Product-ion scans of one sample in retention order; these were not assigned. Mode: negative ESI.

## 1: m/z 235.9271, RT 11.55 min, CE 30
101.941, 100 / 102.948, 76

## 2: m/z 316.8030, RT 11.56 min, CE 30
126.880, 100

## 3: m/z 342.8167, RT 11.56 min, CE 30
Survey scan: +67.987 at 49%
152.895, 100 / 196.883, 16 / 182.375, 6

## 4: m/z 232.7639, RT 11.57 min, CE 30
134.865, 100 / 132.868, 72 / 150.383, 8

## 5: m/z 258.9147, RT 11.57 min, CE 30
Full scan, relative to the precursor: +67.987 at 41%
102.948, 100

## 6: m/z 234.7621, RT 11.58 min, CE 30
134.865, 100 / 136.863, 37 / 132.869, 22

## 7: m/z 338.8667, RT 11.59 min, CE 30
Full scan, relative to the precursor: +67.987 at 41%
146.937, 100 / 130.888, 98

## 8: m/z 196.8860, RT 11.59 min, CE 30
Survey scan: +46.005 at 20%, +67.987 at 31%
152.895, 100

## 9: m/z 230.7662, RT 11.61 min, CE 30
132.868, 100

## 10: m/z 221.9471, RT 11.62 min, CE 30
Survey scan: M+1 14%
101.940, 100

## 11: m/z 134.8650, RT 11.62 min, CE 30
100.864, 100

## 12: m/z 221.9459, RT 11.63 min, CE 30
101.940, 100

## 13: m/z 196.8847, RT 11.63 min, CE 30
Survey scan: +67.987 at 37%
152.896, 100

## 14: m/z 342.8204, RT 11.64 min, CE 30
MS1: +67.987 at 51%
152.895, 100

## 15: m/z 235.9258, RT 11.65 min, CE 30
101.940, 100 / 102.949, 86 / 108.811, 17

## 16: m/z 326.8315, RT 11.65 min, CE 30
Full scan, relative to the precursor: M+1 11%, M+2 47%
136.910, 100 / 102.947, 38

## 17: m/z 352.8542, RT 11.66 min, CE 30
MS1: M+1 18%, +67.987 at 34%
102.948, 100

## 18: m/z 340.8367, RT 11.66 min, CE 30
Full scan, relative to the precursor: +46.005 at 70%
152.893, 100

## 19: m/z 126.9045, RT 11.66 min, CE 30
126.904, 100

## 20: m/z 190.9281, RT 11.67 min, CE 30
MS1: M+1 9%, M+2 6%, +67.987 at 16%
102.948, 100 / 100.933, 45

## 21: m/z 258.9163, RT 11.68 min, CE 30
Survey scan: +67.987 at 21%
102.949, 100

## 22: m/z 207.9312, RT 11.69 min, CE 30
127.871, 100 / 125.873, 77

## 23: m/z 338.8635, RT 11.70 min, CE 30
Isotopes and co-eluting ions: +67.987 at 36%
102.949, 100 / 304.990, 31 / 293.688, 28

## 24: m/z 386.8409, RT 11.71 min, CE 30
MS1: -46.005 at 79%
268.853, 100

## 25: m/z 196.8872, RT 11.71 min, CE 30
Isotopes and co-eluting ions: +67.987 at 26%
152.895, 100

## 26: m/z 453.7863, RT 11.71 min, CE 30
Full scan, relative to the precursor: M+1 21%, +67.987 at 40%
217.861, 100 / 117.625, 33

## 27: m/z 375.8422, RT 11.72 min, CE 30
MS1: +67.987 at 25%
217.862, 100

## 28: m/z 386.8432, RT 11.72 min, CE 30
206.849, 100

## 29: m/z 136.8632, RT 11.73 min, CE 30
128.681, 100

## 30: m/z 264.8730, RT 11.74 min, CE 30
152.896, 100

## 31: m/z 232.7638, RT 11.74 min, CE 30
132.868, 100 / 134.867, 38

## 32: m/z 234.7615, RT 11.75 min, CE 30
134.865, 100 / 136.862, 36

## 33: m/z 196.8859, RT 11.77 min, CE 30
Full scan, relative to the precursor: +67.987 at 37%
152.894, 100

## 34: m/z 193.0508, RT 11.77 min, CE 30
133.027, 100 / 127.294, 21

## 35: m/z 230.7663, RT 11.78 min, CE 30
132.868, 100

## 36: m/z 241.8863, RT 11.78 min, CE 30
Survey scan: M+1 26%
151.895, 100

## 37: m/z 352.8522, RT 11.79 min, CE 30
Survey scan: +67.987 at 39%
174.879, 100 / 115.290, 56

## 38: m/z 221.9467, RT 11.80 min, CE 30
101.941, 100

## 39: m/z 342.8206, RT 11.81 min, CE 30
152.894, 100

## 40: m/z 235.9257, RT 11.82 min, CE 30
101.940, 100 / 102.948, 58

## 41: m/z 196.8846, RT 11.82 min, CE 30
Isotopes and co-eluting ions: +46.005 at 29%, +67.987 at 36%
152.896, 100 / 111.672, 18

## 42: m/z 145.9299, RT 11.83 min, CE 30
119.458, 100

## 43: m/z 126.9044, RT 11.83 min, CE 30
126.907, 100

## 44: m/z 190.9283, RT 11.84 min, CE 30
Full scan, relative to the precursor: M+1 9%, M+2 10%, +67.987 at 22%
102.949, 100

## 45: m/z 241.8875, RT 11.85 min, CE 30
151.893, 100

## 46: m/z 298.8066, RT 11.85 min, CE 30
126.905, 100

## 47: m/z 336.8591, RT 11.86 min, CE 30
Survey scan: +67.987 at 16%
102.949, 100

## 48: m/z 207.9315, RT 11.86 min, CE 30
127.870, 100

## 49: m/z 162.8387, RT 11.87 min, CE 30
145.891, 100

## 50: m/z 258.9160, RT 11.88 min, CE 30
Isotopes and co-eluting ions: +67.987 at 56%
102.949, 100

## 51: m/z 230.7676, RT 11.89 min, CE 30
132.867, 100

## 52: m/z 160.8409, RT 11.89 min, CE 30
143.890, 100

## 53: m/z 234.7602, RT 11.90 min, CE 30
134.866, 100

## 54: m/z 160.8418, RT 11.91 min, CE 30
143.894, 100

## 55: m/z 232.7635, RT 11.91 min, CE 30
132.867, 100 / 134.865, 88

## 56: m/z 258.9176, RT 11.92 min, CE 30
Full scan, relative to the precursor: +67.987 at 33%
102.949, 100

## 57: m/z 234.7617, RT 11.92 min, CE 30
134.865, 100

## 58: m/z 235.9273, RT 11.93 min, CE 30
101.941, 100 / 102.949, 54

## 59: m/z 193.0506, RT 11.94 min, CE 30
133.029, 100 / 161.947, 35

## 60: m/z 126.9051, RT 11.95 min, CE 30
126.904, 100

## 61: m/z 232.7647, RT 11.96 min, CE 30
134.864, 100 / 132.868, 54

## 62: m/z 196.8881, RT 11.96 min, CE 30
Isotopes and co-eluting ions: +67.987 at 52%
152.894, 100 / 140.311, 38

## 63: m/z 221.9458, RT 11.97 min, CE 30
101.941, 100

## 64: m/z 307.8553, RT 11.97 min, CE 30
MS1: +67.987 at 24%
129.881, 100 / 101.940, 74 / 247.862, 52

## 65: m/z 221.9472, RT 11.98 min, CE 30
131.345, 100

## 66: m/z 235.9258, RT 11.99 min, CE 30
102.948, 100 / 101.940, 57

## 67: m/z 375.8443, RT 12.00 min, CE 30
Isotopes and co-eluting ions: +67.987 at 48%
217.861, 100 / 173.869, 86

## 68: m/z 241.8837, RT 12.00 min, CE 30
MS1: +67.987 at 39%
147.534, 100

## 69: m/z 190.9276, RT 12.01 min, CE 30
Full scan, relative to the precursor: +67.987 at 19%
102.948, 100

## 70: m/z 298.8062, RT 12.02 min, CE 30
126.905, 100

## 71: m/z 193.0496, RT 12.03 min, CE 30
133.030, 100

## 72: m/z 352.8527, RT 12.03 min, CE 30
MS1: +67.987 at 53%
128.882, 100

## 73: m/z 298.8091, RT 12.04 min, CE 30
126.905, 100

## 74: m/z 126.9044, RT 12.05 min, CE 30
126.906, 100

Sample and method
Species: Ipomoea batatas
MS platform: Shimadzu LCMS-9030
Study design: Leaf metabolite profiles of four sweet potato cultivars grown in a randomized block trial in South Africa were compared by untargeted LC-MS. The aim was to find biochemical differences between cultivars.
Preparation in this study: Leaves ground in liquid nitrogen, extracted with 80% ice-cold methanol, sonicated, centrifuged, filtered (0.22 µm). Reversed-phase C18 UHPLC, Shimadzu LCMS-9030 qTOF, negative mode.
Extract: 80% methanol
Strain: Atacama
Method: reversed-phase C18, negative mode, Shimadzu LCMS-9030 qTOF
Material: leaves
Data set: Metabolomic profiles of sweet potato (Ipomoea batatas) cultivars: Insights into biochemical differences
